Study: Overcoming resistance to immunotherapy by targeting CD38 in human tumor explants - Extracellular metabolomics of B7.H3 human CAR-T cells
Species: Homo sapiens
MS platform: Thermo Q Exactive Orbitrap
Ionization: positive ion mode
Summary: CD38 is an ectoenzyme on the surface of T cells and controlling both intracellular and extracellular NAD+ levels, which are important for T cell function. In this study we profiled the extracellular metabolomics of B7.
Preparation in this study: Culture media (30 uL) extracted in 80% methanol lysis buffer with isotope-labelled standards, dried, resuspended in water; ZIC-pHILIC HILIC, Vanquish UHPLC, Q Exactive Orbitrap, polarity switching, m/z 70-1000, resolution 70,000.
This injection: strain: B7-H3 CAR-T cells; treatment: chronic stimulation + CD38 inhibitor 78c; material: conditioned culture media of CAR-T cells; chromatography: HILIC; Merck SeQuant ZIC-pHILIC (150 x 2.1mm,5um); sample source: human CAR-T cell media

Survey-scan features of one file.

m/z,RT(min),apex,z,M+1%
133.067,9.50,1.2e6,-,-
868.870,9.50,6.2e5,-,-
298.040,9.50,5.0e5,-,-
133.068,9.50,3.8e5,-,-
295.096,9.50,3.4e5,-,-
246.108,9.50,3.4e5,-,-
114.091,9.52,3.2e6,-,-
177.025,9.52,1.6e6,-,-
445.093,9.52,8.1e5,-,-
171.017,9.52,4.9e5,-,-
264.119,9.52,4.5e5,-,-
309.066,9.52,4.3e5,-,-
168.066,9.52,3.5e5,-,-
290.124,9.52,3.3e5,-,-
476.093,9.52,3.3e5,-,-
219.134,9.54,1.2e6,-,-
199.072,9.54,9.2e5,-,-
285.070,9.54,5.9e5,-,-
288.119,9.54,5.1e5,-,-
100.076,9.54,3.7e5,-,-
323.083,9.54,3.5e5,-,-
161.129,9.56,3.1e6,1,11
143.082,9.56,6.5e5,-,-
197.092,9.56,5.7e5,-,-
72.081,9.56,5.6e5,-,-
951.047,9.56,5.4e5,-,-
342.140,9.56,5.3e5,-,-
153.066,9.56,5.3e5,-,-
215.103,9.56,5.1e5,-,-
204.135,9.56,4.9e5,-,-
261.000,9.56,4.9e5,-,-
364.123,9.56,4.5e5,-,-
292.643,9.56,3.8e5,-,-
147.030,9.56,3.3e5,-,-
233.125,9.56,3.3e5,-,-
191.067,9.58,2.1e6,-,-
274.104,9.58,1.2e6,-,-
87.044,9.58,1.0e6,-,-
365.198,9.58,9.9e5,-,-
868.368,9.58,9.6e5,1,51
189.087,9.58,7.4e5,-,-
217.082,9.58,6.9e5,-,-
876.882,9.58,6.7e5,2,91
307.104,9.58,5.1e5,-,-
126.055,9.61,2.7e6,-,-
267.098,9.61,2.4e6,-,-
210.088,9.61,1.6e6,-,-
249.096,9.61,1.5e6,-,-
120.045,9.61,1.3e6,-,-
228.111,9.61,6.5e5,-,-
299.135,9.61,6.4e5,-,-
213.088,9.61,5.5e5,-,-
245.077,9.61,5.3e5,-,-
912.732,9.61,5.2e5,-,-
330.123,9.61,4.4e5,-,-
320.145,9.61,3.5e5,-,-
302.099,9.63,1.4e6,-,-
229.082,9.63,7.8e5,-,-
144.077,9.63,6.5e5,-,-
181.109,9.63,6.3e5,-,-
204.111,9.63,5.7e5,-,-
326.108,9.63,4.2e5,-,-
289.080,9.63,3.9e5,-,-
148.097,9.65,9.3e5,-,-
186.088,9.65,4.6e5,-,-
172.116,9.65,4.3e5,-,-
162.069,9.65,4.2e5,-,-
227.103,9.65,4.0e5,-,-
365.700,9.65,3.5e5,-,-
202.072,9.65,3.3e5,-,-
268.093,9.67,8.9e5,-,-
219.098,9.67,8.7e5,-,-
158.154,9.67,7.5e5,-,-
118.065,9.67,6.1e5,-,-
127.039,9.67,5.5e5,-,-
206.114,9.67,5.3e5,-,-
97.029,9.67,5.1e5,-,-
317.146,9.67,4.9e5,-,-
156.071,9.67,4.8e5,-,-
115.076,9.67,4.5e5,-,-
188.056,9.67,4.4e5,-,-
339.104,9.67,4.3e5,-,-
142.050,9.67,4.2e5,-,-
213.048,9.67,4.0e5,-,-
124.087,9.69,1.9e6,-,-
157.074,9.69,9.3e5,-,-
178.071,9.69,6.2e5,-,-
145.050,9.69,4.7e5,-,-
146.981,9.69,4.2e5,-,-
137.071,9.69,3.9e5,-,-
179.082,9.69,3.9e5,-,-
912.801,9.69,3.8e5,-,-
445.193,9.69,3.6e5,-,-
175.119,9.71,2.2e6,-,-
365.106,9.71,1.4e6,1,14
311.095,9.71,7.6e5,-,-
391.174,9.71,7.5e5,-,-
150.014,9.71,6.9e5,-,-
247.165,9.71,6.3e5,-,-
337.172,9.71,6.3e5,-,-
139.050,9.71,4.7e5,-,-
248.124,9.71,3.6e5,-,-
904.324,9.71,3.4e5,-,-
234.077,9.73,1.3e6,-,-
324.068,9.73,9.8e5,-,-
257.077,9.73,5.8e5,-,-
205.118,9.73,5.7e5,-,-
184.028,9.73,4.7e5,-,-
117.066,9.73,4.3e5,-,-
399.145,9.73,4.2e5,-,-
913.001,9.73,4.2e5,-,-
233.062,9.73,3.8e5,-,-
107.047,9.73,3.8e5,-,-
250.051,9.73,3.5e5,-,-
110.057,9.75,2.7e6,-,-
235.129,9.75,2.1e6,-,-
154.098,9.75,1.6e6,-,-
150.076,9.75,1.2e6,-,-
175.108,9.75,1.1e6,-,-
315.154,9.75,8.0e5,-,-
106.054,9.75,6.1e5,-,-
142.098,9.75,5.9e5,-,-
180.062,9.75,4.5e5,-,-
216.063,9.77,1.6e6,-,-
384.115,9.77,1.1e6,-,-
194.085,9.77,1.0e6,-,-
79.043,9.77,5.4e5,-,-
252.108,9.77,5.0e5,-,-
275.072,9.77,5.0e5,-,-
407.189,9.77,4.4e5,-,-
119.090,9.77,4.2e5,-,-
224.067,9.79,9.5e5,-,-
243.074,9.79,7.2e5,-,-
353.119,9.79,5.8e5,-,-
950.932,9.79,5.3e5,-,-
106.046,9.79,4.6e5,-,-
238.045,9.79,4.1e5,-,-
152.082,9.79,3.6e5,-,-
165.078,9.79,3.4e5,-,-
113.071,9.81,2.8e6,-,-
194.118,9.81,6.5e5,-,-
904.201,9.81,4.6e5,-,-
148.108,9.83,1.2e6,-,-
70.065,9.83,5.9e5,-,-
130.090,9.83,4.4e5,-,-
172.061,9.83,4.3e5,-,-
300.130,9.83,4.2e5,-,-
185.071,9.83,3.3e5,-,-
164.092,9.85,1.3e6,-,-
148.050,9.85,6.5e5,-,-
292.122,9.85,6.3e5,-,-
215.114,9.86,5.9e5,-,-
153.071,9.86,5.8e5,-,-
172.080,9.86,4.8e5,-,-
144.139,9.86,3.3e5,-,-
149.058,9.88,2.5e6,-,-
192.025,9.88,2.1e6,-,-
317.083,9.88,1.8e6,-,-
131.034,9.88,1.6e6,-,-
269.026,9.88,1.2e6,-,-
299.037,9.88,9.9e5,-,-
131.047,9.88,8.8e5,-,-
200.103,9.88,8.3e5,-,-
85.029,9.88,7.7e5,-,-
170.043,9.88,7.4e5,-,-
912.599,9.88,6.3e5,-,-
158.093,9.88,4.7e5,-,-
82.065,9.88,4.1e5,-,-
125.000,9.88,4.1e5,-,-
252.083,9.88,3.7e5,-,-
361.060,9.88,3.6e5,-,-
262.051,9.90,3.1e6,-,-
214.059,9.90,1.9e6,-,-
114.055,9.90,1.6e6,-,-
70.065,9.90,9.0e5,-,-
339.065,9.90,7.9e5,-,-
160.074,9.90,5.8e5,-,-
211.057,9.90,5.2e5,-,-
155.107,9.90,5.1e5,-,-
89.055,9.90,4.6e5,-,-
107.066,9.90,4.5e5,-,-
148.055,9.92,3.1e6,-,-
409.193,9.92,2.3e6,1,18
115.087,9.92,1.8e6,-,-
212.005,9.92,9.9e5,-,-
177.101,9.92,9.7e5,-,-
904.451,9.92,7.9e5,-,-
206.056,9.92,7.8e5,-,-
130.098,9.92,7.6e5,-,-
141.066,9.92,6.9e5,-,-
154.050,9.92,5.1e5,-,-
319.161,9.94,2.1e6,1,16
249.145,9.94,2.0e6,-,-
263.124,9.94,7.0e5,-,-
133.097,9.94,5.8e5,-,-
226.038,9.94,5.5e5,-,-
176.096,9.94,4.5e5,-,-
302.135,9.94,4.0e5,-,-
332.193,9.96,8.5e5,-,-
950.821,9.96,4.8e5,-,-
